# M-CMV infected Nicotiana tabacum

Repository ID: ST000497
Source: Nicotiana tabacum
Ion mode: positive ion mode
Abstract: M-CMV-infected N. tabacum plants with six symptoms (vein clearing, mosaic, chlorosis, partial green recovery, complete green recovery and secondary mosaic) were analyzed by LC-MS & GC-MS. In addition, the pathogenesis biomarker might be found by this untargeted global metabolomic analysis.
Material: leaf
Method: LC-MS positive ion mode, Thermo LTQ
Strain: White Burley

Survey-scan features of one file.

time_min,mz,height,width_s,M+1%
5.52,905.5,3.0e4,10,-
5.52,328.3,2.8e4,3,-
5.52,723.7,2.7e4,2,-
5.52,553.8,2.3e4,3,-
5.52,678.7,2.1e4,2,64
5.52,868.3,2.1e4,2,-
5.52,791.8,1.9e4,8,-
5.52,806.1,1.9e4,3,66
5.52,965.1,1.8e4,2,-
5.52,929.0,1.7e4,3,-
5.52,797.8,1.7e4,4,-
5.52,485.6,1.6e4,3,39
5.52,798.9,1.5e4,5,-
5.52,437.4,1.5e4,5,-
5.52,815.3,1.2e4,4,-
5.53,440.0,5.8e4,3,31
5.53,745.3,5.1e4,2,72
5.53,306.3,4.4e4,2,-
5.53,634.8,3.5e4,2,-
5.53,672.3,2.7e4,1,-
5.53,748.0,2.5e4,3,-
5.53,677.6,2.2e4,2,-
5.53,590.6,2.1e4,2,-
5.53,546.5,2.1e4,2,-
5.53,458.3,1.8e4,3,-
5.53,481.2,1.7e4,3,-
5.53,900.6,1.7e4,6,-
5.53,502.5,1.6e4,3,-
5.53,843.9,1.6e4,1,-
5.53,827.2,1.5e4,5,64
5.53,742.7,1.3e4,3,-
5.53,428.4,1.2e4,6,-
5.54,278.5,3.5e4,3,-
5.54,928.2,1.8e4,5,-
5.54,427.6,1.6e4,3,-
5.54,376.4,1.6e4,4,-
5.54,444.6,1.6e4,4,-
5.54,414.5,1.4e4,3,-
5.54,684.3,1.4e4,9,-
5.55,785.6,1.6e4,3,-
5.55,847.9,1.5e4,5,-
5.55,585.6,5.9e4,3,52
5.55,747.0,4.3e4,3,-
5.55,836.8,2.6e4,5,-
5.55,430.6,1.3e4,3,-
5.55,593.8,1.2e4,3,-
5.56,837.4,5.9e4,3,48
5.56,352.4,4.5e4,2,-
5.56,288.3,2.6e4,6,-
5.56,228.4,1.7e4,3,-
5.56,250.2,1.3e4,3,-
5.56,782.0,1.3e4,3,-
5.56,399.5,1.3e4,7,-
5.57,370.4,2.9e4,4,-
5.57,375.5,2.3e4,3,-
5.57,341.5,1.9e4,5,-
5.57,773.8,1.2e4,7,-
5.57,312.3,1.2e4,7,-
5.58,326.4,4.5e4,3,-
5.58,393.4,1.9e4,2,-
5.58,901.0,1.5e4,3,-
5.59,882.8,1.8e4,4,80
5.59,311.3,1.6e4,4,-
5.59,610.2,1.4e4,3,-
5.59,216.2,1.3e4,5,-
5.59,421.7,1.2e4,3,-
5.59,444.3,1.2e4,2,-
5.60,758.2,6.4e4,5,-
5.60,759.4,5.8e4,4,69
5.60,289.3,4.8e4,2,-
5.60,494.1,3.2e4,2,-
5.60,631.3,2.2e4,5,-
5.60,851.6,1.8e4,6,-
5.60,600.5,1.8e4,3,51
5.60,670.7,1.6e4,4,-
5.60,844.1,1.4e4,4,-
5.60,644.7,1.4e4,4,-
5.60,925.7,1.3e4,3,-
5.60,924.7,1.2e4,5,-
5.61,975.1,6.2e4,3,-
5.61,337.4,5.9e4,2,30
5.61,307.6,5.7e4,2,-
5.61,904.6,5.5e4,6,-
5.61,976.5,4.5e4,2,54
5.61,931.8,4.1e4,6,-
5.61,881.8,3.8e4,5,-
5.61,315.3,2.8e4,2,-
5.61,846.8,2.7e4,8,-
5.61,761.2,2.7e4,7,47
5.61,853.9,2.6e4,3,-
5.61,862.5,2.5e4,1,82
5.61,792.6,2.4e4,2,68
5.61,790.6,2.3e4,3,64
5.61,631.8,1.9e4,3,-
5.61,834.8,1.9e4,2,59
5.61,413.4,1.9e4,10,-
5.61,757.7,1.9e4,3,-
5.61,544.7,1.8e4,3,-
5.61,850.7,1.7e4,5,-
5.61,504.6,1.5e4,1,39
5.61,512.7,1.4e4,3,-
5.61,991.9,1.3e4,4,83
5.61,405.2,1.3e4,3,-
5.61,950.8,1.3e4,3,-
5.61,981.0,1.2e4,3,93
5.61,605.7,1.2e4,4,-
5.62,880.0,7.1e4,4,60
5.62,906.3,6.8e4,4,-
5.62,308.1,6.8e4,2,-
5.62,305.2,5.7e4,2,-
5.62,346.3,5.0e4,5,-
5.62,351.5,5.0e4,2,-
5.62,904.1,4.3e4,3,-
5.62,335.3,4.3e4,2,-
5.62,820.9,4.3e4,2,63
5.62,373.3,3.3e4,2,-
5.62,845.5,3.2e4,2,-
5.62,313.3,3.1e4,2,-
5.62,799.5,3.0e4,3,72
5.62,395.4,3.0e4,2,43
5.62,798.4,3.0e4,3,-
5.62,517.6,2.3e4,3,-
5.62,369.4,2.2e4,5,-
5.62,767.4,2.1e4,2,-
5.62,918.9,2.1e4,2,47
5.62,917.8,2.1e4,3,-
5.62,859.8,2.0e4,2,-
5.62,192.3,1.9e4,4,-
5.62,371.2,1.8e4,3,-
5.62,926.8,1.8e4,3,69
5.62,857.8,1.8e4,3,45
5.62,317.3,1.7e4,2,-
5.62,630.0,1.7e4,2,-
5.62,743.9,1.6e4,2,-
5.62,137.0,1.6e4,2,-
5.62,945.9,1.5e4,2,-
5.62,468.5,1.5e4,4,-
5.62,365.6,1.4e4,2,-
5.62,631.0,1.4e4,3,-
5.62,343.4,1.4e4,4,-
5.62,368.4,1.3e4,3,-
5.62,400.3,1.3e4,2,-
5.62,784.1,1.3e4,3,-
5.62,589.8,1.2e4,2,-
5.63,385.5,3.2e4,2,-
5.63,876.8,3.2e4,4,74
5.63,290.1,2.8e4,3,-
5.63,929.8,2.7e4,3,-
5.63,975.6,2.4e4,4,-
5.63,429.7,2.2e4,3,31
5.63,297.2,2.2e4,2,-
5.63,377.5,2.1e4,3,-
5.63,824.7,1.6e4,4,-
5.63,849.9,1.5e4,4,-
5.63,865.6,1.5e4,4,-
5.63,599.3,1.4e4,4,-
5.63,463.3,1.4e4,3,-
5.63,354.7,1.2e4,3,-
5.63,292.2,5.0e4,2,-
5.63,372.3,4.1e4,2,-
5.63,336.3,2.9e4,2,-
5.63,476.5,1.8e4,3,39
5.63,569.6,1.7e4,6,-
5.63,443.4,1.4e4,3,-
5.64,963.7,2.3e4,5,-
5.64,296.2,2.0e4,6,-
5.65,776.2,2.0e4,3,-
5.66,614.7,3.5e4,6,-
5.66,774.9,2.5e4,3,68
5.66,427.4,1.9e4,4,-
5.67,613.7,4.5e4,3,-
5.67,372.3,3.9e4,1,-
5.67,160.4,2.3e4,3,-
5.67,272.3,2.2e4,3,-
5.67,334.3,2.2e4,3,-
5.67,355.2,1.6e4,3,-
5.67,937.8,1.5e4,7,-
5.67,114.0,1.5e4,5,-
5.68,286.7,2.4e4,3,-
5.68,350.4,2.3e4,2,-
5.68,851.1,1.5e4,8,-
5.68,412.4,1.5e4,3,-
5.68,118.0,1.4e4,4,-
5.69,797.8,6.2e4,3,50
5.69,902.7,2.9e4,3,-
5.69,931.8,2.7e4,3,-
5.69,207.2,1.2e4,6,-
5.70,271.3,6.2e4,4,-
5.70,792.6,4.1e4,3,49
5.70,349.5,3.1e4,3,-
5.70,324.4,1.8e4,4,-
5.70,234.1,1.7e4,7,-
5.70,945.7,1.7e4,5,26
5.70,883.0,1.3e4,2,-
5.70,300.4,3.5e4,3,-
5.70,376.4,1.5e4,5,-
5.71,794.8,2.4e4,2,-
5.71,918.0,2.1e4,4,-
5.71,912.8,1.9e4,6,-
5.71,381.5,1.7e4,5,-
5.71,758.4,1.7e4,3,-
5.71,322.5,1.7e4,3,-
5.71,654.7,1.7e4,5,-
5.71,977.8,1.6e4,4,-
5.71,865.1,1.5e4,6,-
5.71,796.4,1.3e4,3,-
5.71,655.6,1.3e4,2,-
5.72,875.8,4.6e4,8,-
5.72,915.8,3.2e4,3,60
5.72,829.8,2.7e4,3,63
5.72,901.8,2.4e4,5,-
5.72,612.5,2.0e4,3,-
5.72,863.8,1.9e4,3,-
5.72,427.6,1.6e4,6,-
5.72,952.0,1.5e4,3,-
5.72,118.2,1.4e4,5,-
5.72,865.9,1.4e4,4,-
5.72,345.2,1.3e4,4,-
5.72,929.8,1.2e4,6,-
5.72,305.3,5.9e4,5,-
5.72,905.2,2.7e4,4,-
5.73,305.5,5.4e4,4,-
5.73,906.2,4.7e4,6,-
5.73,357.4,2.4e4,2,-
5.73,703.8,2.1e4,2,43
5.73,841.6,1.7e4,4,48
5.73,317.4,1.7e4,6,-
5.73,233.3,1.2e4,10,-
5.74,832.2,5.5e4,5,-
5.74,880.6,5.4e4,10,58
5.74,833.2,4.9e4,5,-
5.74,834.2,4.8e4,5,51
5.74,84.0,3.0e4,5,-
5.74,116.0,2.6e4,6,-
5.74,90.0,2.2e4,3,-
5.74,745.8,2.0e4,3,-
5.74,741.2,1.9e4,4,-
5.74,208.2,1.8e4,6,-
5.74,209.2,1.7e4,6,-
5.74,789.8,1.6e4,6,-
5.74,840.5,1.6e4,4,-
5.74,193.0,1.5e4,6,-
5.74,694.9,1.3e4,4,-
5.74,158.3,1.2e4,5,-
5.75,911.8,3.9e4,9,-
5.75,889.8,3.7e4,7,69
5.75,295.0,2.8e4,3,-
5.75,210.2,2.8e4,6,-
5.75,854.4,2.7e4,1,38
5.75,862.8,2.4e4,8,-
5.75,723.9,1.5e4,9,-
5.75,782.4,1.2e4,2,-
5.75,783.8,3.8e4,3,53
5.75,619.8,2.2e4,7,-
5.75,902.2,2.2e4,3,-
5.75,882.4,1.8e4,5,-
5.75,668.7,1.6e4,11,-
5.76,880.0,6.9e4,12,-
5.76,777.8,6.8e4,5,44
5.76,634.0,5.8e4,2,49
5.76,283.4,5.5e4,2,26
5.76,568.6,3.4e4,4,58
5.76,631.4,2.7e4,4,-
5.76,817.7,2.5e4,3,-
5.76,946.5,2.2e4,2,-
5.76,603.2,1.8e4,3,-
5.76,299.2,1.6e4,3,-
5.76,640.6,1.6e4,2,-
5.76,552.5,1.3e4,4,-
5.76,868.7,1.2e4,5,-
5.77,313.4,4.3e4,2,-
5.77,309.4,3.5e4,3,-
5.77,942.9,3.4e4,3,-
5.77,630.4,3.2e4,3,-
5.77,743.7,2.3e4,1,-
5.77,791.8,2.1e4,4,-
5.77,714.7,1.9e4,3,-
5.77,631.9,1.8e4,4,-
5.77,951.6,1.7e4,5,-
5.77,981.0,1.5e4,7,-
5.77,926.8,1.5e4,6,-
5.77,786.9,1.5e4,4,-
5.77,325.4,1.4e4,6,-
5.77,746.7,1.3e4,5,-
5.77,533.6,1.3e4,5,-
5.77,483.4,1.3e4,4,-
5.77,721.8,6.5e4,7,49
5.77,910.7,6.2e4,8,-
5.77,950.2,5.5e4,3,-
5.77,750.6,4.4e4,3,-
5.77,797.8,3.5e4,3,-
5.77,854.0,3.3e4,5,-
5.77,792.5,3.2e4,3,-
5.77,947.3,3.2e4,2,-
5.77,997.6,2.5e4,3,-
5.77,631.0,2.4e4,4,-
5.77,599.4,2.3e4,4,-
5.77,679.7,2.2e4,4,-
5.77,610.3,2.2e4,7,-
5.77,678.0,2.0e4,3,-
5.77,551.1,2.0e4,3,-
5.77,748.6,2.0e4,4,-
5.77,859.6,1.9e4,8,-
5.77,611.4,1.7e4,7,-
5.77,831.6,1.6e4,3,-
5.77,991.5,1.6e4,4,-
5.77,752.6,1.5e4,2,-
5.77,672.6,1.4e4,6,-
5.77,745.1,1.3e4,3,-
5.78,489.2,4.8e4,3,37
5.78,699.0,4.0e4,3,-
5.78,798.7,3.6e4,3,-
5.78,295.5,3.1e4,8,-
5.78,638.8,2.7e4,2,-
5.78,896.7,2.6e4,11,74
5.78,836.3,2.3e4,7,-
5.78,612.5,2.2e4,3,-
5.78,417.5,2.1e4,4,-
5.78,787.9,2.1e4,3,-
5.78,679.1,2.0e4,3,-
5.78,162.1,1.9e4,2,-
5.78,931.2,1.8e4,3,-
5.78,579.9,1.7e4,4,-
5.78,736.5,1.7e4,4,-
5.78,999.0,1.7e4,4,-
5.78,717.8,1.6e4,5,-
5.78,600.6,1.5e4,10,-
5.78,114.2,1.4e4,8,-
5.78,516.2,1.4e4,4,-
5.78,761.1,1.4e4,2,-
5.78,565.7,1.4e4,3,-
5.78,399.7,1.3e4,2,-
5.78,815.0,1.3e4,2,-
5.78,627.9,1.2e4,5,-
5.78,675.1,1.2e4,4,-
5.79,900.8,3.3e4,5,-
5.79,400.3,2.8e4,2,34
5.79,822.8,2.1e4,8,-
5.79,846.8,1.7e4,9,85
5.79,287.1,1.7e4,12,-
5.79,927.7,1.6e4,8,-
5.79,950.8,1.4e4,9,-
5.79,273.3,1.4e4,6,-
5.79,363.4,1.2e4,3,-
5.80,891.8,2.0e4,5,-
5.80,369.4,1.8e4,3,-
5.80,857.7,1.7e4,8,-
5.80,820.0,1.5e4,10,-
5.80,975.3,2.4e4,9,-
5.80,840.3,1.9e4,6,-
5.80,104.0,1.9e4,3,-
5.80,796.8,1.8e4,9,-
5.80,197.2,1.7e4,6,-
5.80,845.7,1.5e4,3,-
5.80,996.7,1.5e4,3,-
5.80,940.8,1.3e4,5,-
5.80,189.1,1.3e4,4,-
5.80,803.6,1.2e4,4,61
5.80,137.0,1.2e4,11,-
5.81,169.1,1.8e4,8,-
5.81,808.7,1.8e4,5,69
5.81,135.1,1.7e4,13,-
5.81,294.5,1.7e4,5,-
5.81,883.4,1.5e4,4,-
5.81,827.6,1.4e4,7,-
5.81,974.0,1.4e4,5,-
5.81,625.5,1.3e4,4,-
5.81,928.3,1.3e4,5,-
5.82,907.0,4.3e4,6,-
5.82,881.8,4.2e4,7,-
5.82,122.2,4.1e4,3,-
5.82,200.2,2.8e4,14,-
5.82,82.9,2.6e4,24,-
5.82,937.9,2.6e4,7,-
5.82,814.6,2.5e4,6,-
5.82,929.6,2.3e4,6,-
5.82,819.7,2.0e4,9,76
5.82,324.4,1.9e4,4,-
5.82,846.4,1.9e4,3,-
5.82,656.7,1.8e4,3,-
5.82,118.9,1.6e4,15,-
5.82,961.6,1.6e4,3,-
5.82,860.7,1.6e4,12,-
5.82,621.7,1.6e4,6,-
5.82,281.2,1.5e4,17,-
5.82,289.3,1.5e4,9,-
5.82,866.6,1.5e4,2,-
5.82,356.6,1.3e4,3,-
5.82,384.3,1.3e4,3,-
5.82,617.6,1.3e4,3,-
5.82,223.2,1.3e4,3,-
5.82,944.8,1.3e4,9,-
5.82,584.7,1.2e4,3,-
5.82,826.0,1.2e4,5,65
5.82,524.6,6.4e4,2,21
5.82,374.2,6.0e4,3,34
5.82,548.3,5.5e4,3,-
5.82,592.2,5.3e4,3,-
5.82,379.5,4.3e4,3,28
5.82,597.6,4.3e4,3,51
